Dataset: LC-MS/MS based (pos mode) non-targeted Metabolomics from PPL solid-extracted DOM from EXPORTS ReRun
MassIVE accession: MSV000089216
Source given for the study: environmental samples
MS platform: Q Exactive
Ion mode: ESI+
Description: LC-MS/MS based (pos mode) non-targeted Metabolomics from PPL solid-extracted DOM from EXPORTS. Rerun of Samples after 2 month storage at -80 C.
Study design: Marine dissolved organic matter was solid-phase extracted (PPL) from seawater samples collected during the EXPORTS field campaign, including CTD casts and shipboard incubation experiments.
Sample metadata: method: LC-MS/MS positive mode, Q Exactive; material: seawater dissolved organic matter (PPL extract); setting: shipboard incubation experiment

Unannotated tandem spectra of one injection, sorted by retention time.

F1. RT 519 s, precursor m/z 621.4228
**20-100%** 74.0970, 183.1622
**5-20%** 147.1854, 185.1591
**0-5%** 57.0708

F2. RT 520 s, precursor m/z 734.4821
**20-100%** 74.0970, 183.1625, 185.1593
**5-20%** 75.1001, 147.1857
**0-5%** 294.2274

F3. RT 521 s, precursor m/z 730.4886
**20-100%** 74.0970, 183.1623
**5-20%** 147.1857, 185.1592
**0-5%** 57.0704, 292.2281, 294.2258, 303.3243, 401.2915, 403.2881

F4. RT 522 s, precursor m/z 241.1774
**20-100%** 241.1799
**5-20%** 67.0551, 81.8785, 119.0858, 135.1157, 153.0914, 191.1794, 195.1179, 209.1532, 213.1274, 213.1638

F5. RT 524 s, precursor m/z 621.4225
**20-100%** 74.0971, 183.1622
**5-20%** 147.1854, 185.1590, 303.3216
**0-5%** 379.2503

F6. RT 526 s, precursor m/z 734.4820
**20-100%** 74.0971, 183.1622, 185.1593
**5-20%** 62.9359, 63.0137, 78.9572, 138.9181, 147.1858, 574.9203, 632.9551, 640.2593

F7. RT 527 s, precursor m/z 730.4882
**20-100%** 74.0970, 183.1622
**5-20%** 147.1855, 185.1594, 218.7736, 292.2276
**0-5%** 57.0706, 285.8715, 294.2242, 401.2977, 403.2913

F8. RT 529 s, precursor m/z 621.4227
**20-100%** 74.0970, 183.1623
**5-20%** 147.1855, 185.1591
**0-5%** 57.0705, 215.8317, 221.7682, 221.7912

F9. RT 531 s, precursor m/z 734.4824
**20-100%** 74.0970, 183.1622, 185.1592
**5-20%** 147.1862, 222.9322, 268.9931, 337.2724, 372.8331, 405.2854, 599.7368
**0-5%** 59.0186, 148.8673, 182.9654

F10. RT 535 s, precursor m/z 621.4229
**20-100%** 74.0970, 183.1623
**5-20%** 147.1861, 185.1590, 220.0671
**0-5%** 57.0704, 119.1014, 566.9458

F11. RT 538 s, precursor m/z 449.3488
**20-100%** 74.0970, 376.2593
**5-20%** 57.0706, 293.1858, 302.1861
**0-5%** 209.1290, 292.2018, 394.2694, 449.3478

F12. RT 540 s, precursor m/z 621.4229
**20-100%** 74.0970, 183.1623
**5-20%** 147.1853, 185.1594, 219.8885
**0-5%** 127.8268, 181.1440, 228.2062, 420.0917

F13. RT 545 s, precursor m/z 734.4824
**20-100%** 74.0971, 183.1624, 185.1592
**5-20%** 147.1855, 246.1871, 303.3368
**0-5%** 188.8122

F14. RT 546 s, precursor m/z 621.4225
**20-100%** 74.0970, 183.1623
**5-20%** 147.1866, 185.1589
**0-5%** 274.8994

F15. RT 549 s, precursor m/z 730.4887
**20-100%** 74.0970, 183.1624
**5-20%** 147.1860, 185.1585
**0-5%** 292.2293, 294.2251, 403.2906

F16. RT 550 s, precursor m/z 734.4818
**20-100%** 74.0970, 183.1625, 185.1593, 218.9016
**5-20%** 147.1855
**0-5%** 283.7583, 403.2885, 708.7036

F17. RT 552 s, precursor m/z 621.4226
**20-100%** 74.0970, 183.1622
**5-20%** 147.1852, 185.1593
**0-5%** 145.0355

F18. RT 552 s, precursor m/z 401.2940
**20-100%** 74.0971
**5-20%** 183.1621
**0-5%** 57.0705, 151.0839, 171.1177, 173.1323, 221.7607, 221.7825, 343.1300, 350.3702

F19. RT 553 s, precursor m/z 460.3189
**20-100%** 74.0970
**5-20%** 57.0706, 220.1254
**0-5%** 220.9899

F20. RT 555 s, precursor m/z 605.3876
**20-100%** 217.1703, 605.3877
**5-20%** 74.0970
**0-5%** 55.0723, 303.3397, 545.3710

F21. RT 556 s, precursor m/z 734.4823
**20-100%** 74.0971, 183.1626, 185.1593
**5-20%** 147.1856, 522.8629
**0-5%** 96.8848, 186.8063, 250.8028, 253.7544, 550.6990, 635.9542

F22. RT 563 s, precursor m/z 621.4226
**20-100%** 74.0970, 183.1622
**5-20%** 147.1855, 185.1593
**0-5%** 116.1556, 187.1494, 227.8947, 293.1625, 311.9261

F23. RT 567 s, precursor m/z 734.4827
**20-100%** 74.0970, 183.1623, 185.1590, 218.2290
**5-20%** 147.1863, 303.3327
**0-5%** 184.1651, 376.7733, 517.9548

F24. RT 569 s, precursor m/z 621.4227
**20-100%** 74.0970, 183.1623
**5-20%** 147.1860, 185.1595, 218.8604
**0-5%** 75.1003

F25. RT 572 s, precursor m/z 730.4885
**20-100%** 74.0970, 183.1622
**5-20%** 59.0498, 147.1853, 185.1589
**0-5%** 115.0748, 117.0909, 292.2262, 294.2255, 301.7295, 303.3229, 540.8869

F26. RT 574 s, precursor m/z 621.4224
**20-100%** 74.0970, 183.1621
**5-20%** 147.1852, 185.1593

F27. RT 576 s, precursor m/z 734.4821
**20-100%** 74.0970, 183.1621, 185.1596
**5-20%** 147.1854, 294.2266
**0-5%** 119.9753, 184.1660, 187.8837, 260.3156

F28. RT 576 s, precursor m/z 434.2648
**20-100%** 74.0970, 218.9856
**5-20%** 57.0706, 303.3232
**0-5%** 245.8753, 361.6722

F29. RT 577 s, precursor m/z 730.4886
**20-100%** 74.0970, 183.1623
**5-20%** 147.1855, 185.1591, 292.2266

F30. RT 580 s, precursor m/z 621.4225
**20-100%** 74.0970, 183.1622
**5-20%** 147.1852, 185.1592
**0-5%** 57.0704, 75.1004, 225.0446, 227.9153, 241.9725, 621.4164

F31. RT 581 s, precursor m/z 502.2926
**20-100%** 74.0970
**5-20%** 57.0704, 303.3371
**0-5%** 298.1607

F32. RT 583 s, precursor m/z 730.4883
**20-100%** 74.0970, 183.1622
**5-20%** 147.1855, 185.1591
**0-5%** 292.2257, 401.2912, 403.2905, 446.3939, 650.4580

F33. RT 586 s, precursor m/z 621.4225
**20-100%** 74.0970, 183.1621
**5-20%** 147.1857, 185.1597
**0-5%** 450.1889, 621.4166

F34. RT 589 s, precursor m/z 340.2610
**20-100%** 74.0970, 98.9844
**5-20%** 57.0706
**0-5%** 155.0464, 166.1595, 184.0442

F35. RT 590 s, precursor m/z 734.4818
**20-100%** 74.0970, 183.1622, 185.1594
**5-20%** 147.1852, 220.8606, 220.8828
**0-5%** 57.0705, 184.9751, 224.9898, 324.6749, 390.1439

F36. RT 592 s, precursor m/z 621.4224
**20-100%** 74.0970, 183.1622, 621.4191
**5-20%** 147.1861, 185.1594
**0-5%** 221.9980, 224.8278, 246.7379

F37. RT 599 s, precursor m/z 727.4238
**20-100%** 727.4240
**5-20%** 244.2769, 303.3164, 303.3495, 669.4150
**0-5%** 87.8690, 119.9011, 279.9950

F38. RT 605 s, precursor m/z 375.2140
**20-100%** 375.2136
**5-20%** 74.0969, 80.9484, 95.0858

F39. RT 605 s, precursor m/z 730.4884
**20-100%** 74.0970, 183.1622
**5-20%** 147.1856, 185.1591
**0-5%** 292.2265, 294.2237, 401.2937, 403.2903

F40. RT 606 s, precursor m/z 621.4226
**20-100%** 74.0970, 183.1623
**5-20%** 147.1854, 185.1591
**0-5%** 57.0705, 389.4258

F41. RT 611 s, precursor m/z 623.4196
**20-100%** 74.0970, 183.1623, 185.1594, 217.0297
**5-20%** 147.1857, 303.3304
**0-5%** 75.1004, 428.9050, 508.8657, 571.1718

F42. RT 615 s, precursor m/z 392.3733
**20-100%** 74.0970
**5-20%** 57.0706, 219.1640, 219.1902, 242.9911, 303.3303
**0-5%** 81.8846, 244.9870

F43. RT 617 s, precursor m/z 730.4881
**20-100%** 74.0970, 183.1622
**5-20%** 147.1856, 185.1592, 217.0257
**0-5%** 80.9482, 292.2274, 294.2242, 303.3376

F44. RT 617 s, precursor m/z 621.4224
**20-100%** 74.0970, 183.1622
**5-20%** 147.1857, 185.1592

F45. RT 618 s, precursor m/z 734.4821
**20-100%** 74.0970, 183.1627, 185.1593
**5-20%** 147.1858
**0-5%** 54.9519, 61.9366, 75.1005, 80.9484, 132.8839, 228.0494, 294.2267, 303.3231, 361.7982

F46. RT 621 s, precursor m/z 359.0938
**20-100%** 236.1307, 301.0156, 316.0392, 317.0468
**5-20%** 221.1075, 235.1243, 263.1539, 278.1775, 359.0943
**0-5%** 132.0811, 344.0652

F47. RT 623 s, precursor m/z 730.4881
**20-100%** 74.0970, 183.1622
**5-20%** 147.1858, 185.1593, 217.0297, 292.2282
**0-5%** 303.3151

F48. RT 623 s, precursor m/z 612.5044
**20-100%** 74.0970
**5-20%** 57.0705, 217.8110, 217.8382, 303.3249, 536.6382
**0-5%** 80.9481, 89.9688, 137.0575

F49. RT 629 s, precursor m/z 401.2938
**20-100%** 74.0970
**5-20%** 183.1628, 217.8076
**0-5%** 57.0706, 147.1852, 303.3305, 343.1334

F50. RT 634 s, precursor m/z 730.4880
**20-100%** 74.0970, 183.1623
**5-20%** 147.1856, 185.1594, 217.0239
**0-5%** 292.2285, 294.2238, 401.2937, 403.2932

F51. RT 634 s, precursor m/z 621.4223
**20-100%** 74.0970, 183.1622
**5-20%** 147.1856, 185.1591

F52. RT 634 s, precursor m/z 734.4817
**20-100%** 74.0970, 183.1623, 185.1593
**5-20%** 147.1861, 217.0534
**0-5%** 67.9476, 75.1002, 80.9483, 184.1645, 294.2262, 303.3087, 303.3426, 403.2879, 405.2856

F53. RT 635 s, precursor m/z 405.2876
**20-100%** 74.0970
**5-20%** 185.1593, 218.0322, 218.0581
**0-5%** 59.9754, 69.0703, 201.0217, 303.3506, 356.6718, 389.0676

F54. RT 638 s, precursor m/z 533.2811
**20-100%** 533.2774
**5-20%** 433.1543
**0-5%** 74.0969, 80.9484, 303.3371, 419.1490, 447.1701, 477.2159, 489.2180

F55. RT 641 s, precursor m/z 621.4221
**20-100%** 74.0970, 183.1622
**5-20%** 147.1857, 185.1591, 217.2542

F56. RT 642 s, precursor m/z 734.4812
**20-100%** 74.0970, 183.1621, 185.1591
**5-20%** 57.0706, 80.9478, 147.1853, 294.2227
**0-5%** 158.8789, 184.1654, 223.9470, 725.1667

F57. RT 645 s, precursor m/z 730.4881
**20-100%** 74.0970, 183.1622
**5-20%** 147.1856, 185.1592
**0-5%** 219.0359, 292.2283, 294.2253, 401.2933

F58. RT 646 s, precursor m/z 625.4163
**20-100%** 74.0971, 183.1619, 185.1594
**5-20%** 147.1853, 303.3474
**0-5%** 57.0706, 65.8988, 303.3132

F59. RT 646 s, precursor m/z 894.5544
**20-100%** 74.0971, 183.1623, 185.1593, 403.2916
**5-20%** 147.1853, 292.2281, 294.2226, 401.2944
**0-5%** 83.9442, 184.1653, 303.3444, 405.2885, 537.7204

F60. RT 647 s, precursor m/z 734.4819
**20-100%** 74.0970, 183.1624, 185.1594
**5-20%** 147.1859
**0-5%** 57.0706, 184.1643, 294.2245, 303.3100

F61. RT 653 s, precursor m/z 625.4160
**20-100%** 74.0970, 183.1623, 185.1590
**5-20%** 147.1855
**0-5%** 57.0704, 75.1003, 93.9772, 184.1654

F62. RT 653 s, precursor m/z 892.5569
**20-100%** 74.0970, 183.1623, 401.2950
**5-20%** 147.1855, 185.1588, 218.9314, 292.2280, 403.2900
**0-5%** 121.9869, 138.0033, 218.9060

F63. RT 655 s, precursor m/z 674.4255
**20-100%** 74.0970, 183.1624
**5-20%** 147.1859, 185.1589, 217.0022, 217.0285
**0-5%** 52.9111, 57.0704, 239.2050, 291.8296, 303.3411, 346.0541, 532.7477

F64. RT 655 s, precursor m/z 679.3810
**20-100%** 74.0970, 132.0551
**5-20%** 96.0788, 134.0519, 147.1856, 183.1622, 185.1595, 205.1438, 218.8672, 241.1201, 243.1182, 350.1863, 352.1835
**0-5%** 248.7729

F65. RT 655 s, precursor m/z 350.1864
**20-100%** 74.0970, 132.0552
**5-20%** 80.9482, 96.0788
**0-5%** 57.0705, 74.0681, 89.0600

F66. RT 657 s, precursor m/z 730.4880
**20-100%** 74.0970, 183.1622
**5-20%** 147.1856, 185.1593, 292.2281
**0-5%** 294.2256, 401.2948, 403.2924

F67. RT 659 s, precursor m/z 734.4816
**20-100%** 74.0970, 183.1622, 185.1593
**5-20%** 147.1856, 217.0270
**0-5%** 57.0706, 75.1003, 184.1653, 303.3101

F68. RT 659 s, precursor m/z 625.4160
**20-100%** 74.0970, 183.1623, 185.1594
**5-20%** 147.1854, 218.0111
**0-5%** 75.1000, 92.0069, 184.1651, 303.3217

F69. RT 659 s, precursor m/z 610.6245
**20-100%** 74.0970, 217.1882, 281.2946, 282.2791, 299.3058
**5-20%** 537.5356
**0-5%** 53.9320, 221.7868, 224.2534, 301.8330, 339.0048, 521.7076

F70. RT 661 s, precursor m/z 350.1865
**20-100%** 74.0970, 132.0551
**5-20%** 80.9482, 96.0788, 220.0835
**0-5%** 82.9450, 198.1723, 303.3413

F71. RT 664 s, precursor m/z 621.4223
**20-100%** 74.0970, 183.1622
**5-20%** 147.1855, 185.1592

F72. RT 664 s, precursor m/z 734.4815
**20-100%** 74.0970, 183.1623, 185.1593
**5-20%** 147.1857, 303.3387
**0-5%** 57.0703, 75.1004, 184.1656, 294.2257, 405.2912

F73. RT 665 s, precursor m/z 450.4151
**20-100%** 74.0970
**5-20%** 57.0706
**0-5%** 123.1174, 283.2622, 303.3392

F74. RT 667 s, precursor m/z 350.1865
**20-100%** 74.0971, 132.0552
**5-20%** 80.9484, 96.0784, 220.0848
**0-5%** 71.0084, 92.1178, 154.1169, 303.3439

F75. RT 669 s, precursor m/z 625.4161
**20-100%** 74.0970, 183.1625, 185.1591, 217.0089
**5-20%** 147.1850, 303.3259
**0-5%** 65.0936, 163.8853

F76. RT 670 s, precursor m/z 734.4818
**20-100%** 74.0970, 183.1622, 185.1593
**5-20%** 147.1858, 218.1660
**0-5%** 75.1006, 294.2254, 303.3302, 381.2401

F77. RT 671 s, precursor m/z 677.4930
**20-100%** 74.0970, 132.0551
**5-20%** 183.1618
**0-5%** 57.0706, 96.0789, 205.1434, 241.1190, 303.3279, 350.1828

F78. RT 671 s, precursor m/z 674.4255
**20-100%** 74.0970, 183.1619, 217.7902
**5-20%** 147.1852, 185.1580, 303.3423
**0-5%** 57.0705, 158.8761, 181.1047, 219.9945, 421.1448

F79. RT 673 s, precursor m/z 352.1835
**20-100%** 74.0970, 132.0550, 134.0522
**5-20%** 80.9481, 82.9452, 96.0785, 220.0824
**0-5%** 84.1121, 135.1426

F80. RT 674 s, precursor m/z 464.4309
**20-100%** 74.0970
**5-20%** 57.0706, 217.8174, 217.8428
**0-5%** 60.0152, 66.9931, 119.8863, 303.3065, 303.3410, 427.4623

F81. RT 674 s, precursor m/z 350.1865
**20-100%** 74.0970, 132.0550, 218.0831
**5-20%** 80.9483, 96.0786
**0-5%** 70.0551, 134.8277, 239.0006, 303.3210, 331.8103, 334.7528

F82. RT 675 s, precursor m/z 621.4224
**20-100%** 74.0970, 183.1622
**5-20%** 147.1857, 185.1593

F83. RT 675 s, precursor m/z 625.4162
**20-100%** 74.0970, 183.1618, 185.1592
**5-20%** 147.1853, 217.2475, 217.2741
**0-5%** 57.0707, 75.1004, 114.8910, 184.1642, 301.2256, 303.3110, 303.3441, 470.9439

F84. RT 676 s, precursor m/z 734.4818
**20-100%** 74.0970, 183.1619, 185.1592
**5-20%** 147.1850
**0-5%** 57.0707, 196.0707, 303.3165, 307.9046, 652.7769

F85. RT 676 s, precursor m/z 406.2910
**20-100%** 74.0970
**5-20%** 57.0706, 75.1003, 303.3332
**0-5%** 217.1904, 377.9831

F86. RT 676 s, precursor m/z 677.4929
**20-100%** 74.0970
**5-20%** 132.0552, 218.0186
**0-5%** 57.0707, 80.9483, 104.8558, 167.0845, 183.1621, 205.1445, 241.1227, 303.3190, 440.4267, 505.5581, 581.9910

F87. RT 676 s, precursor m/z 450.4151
**20-100%** 74.0970
**5-20%** 57.0706, 303.3271
**0-5%** 60.8914, 104.0285, 205.9422, 283.0980, 284.0886

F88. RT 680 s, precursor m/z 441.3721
**20-100%** 74.0970
**5-20%** 57.0706, 219.1206
**0-5%** 61.9642, 80.9484, 148.0270, 194.1845, 303.3323

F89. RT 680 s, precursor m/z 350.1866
**20-100%** 74.0971, 80.9482, 132.0553
**5-20%** 72.9756, 96.0789, 201.8199, 323.1898

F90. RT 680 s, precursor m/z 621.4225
**20-100%** 74.0970, 183.1622
**5-20%** 147.1856, 185.1596, 222.0270
**0-5%** 58.9228, 270.9212

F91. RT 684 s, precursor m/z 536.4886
**20-100%** 74.0970
**5-20%** 57.0706, 80.9485, 218.1229, 218.1488
**0-5%** 216.0994, 222.2485, 240.2541, 254.9688, 263.2577, 299.0616, 303.3165, 314.1366, 364.0339
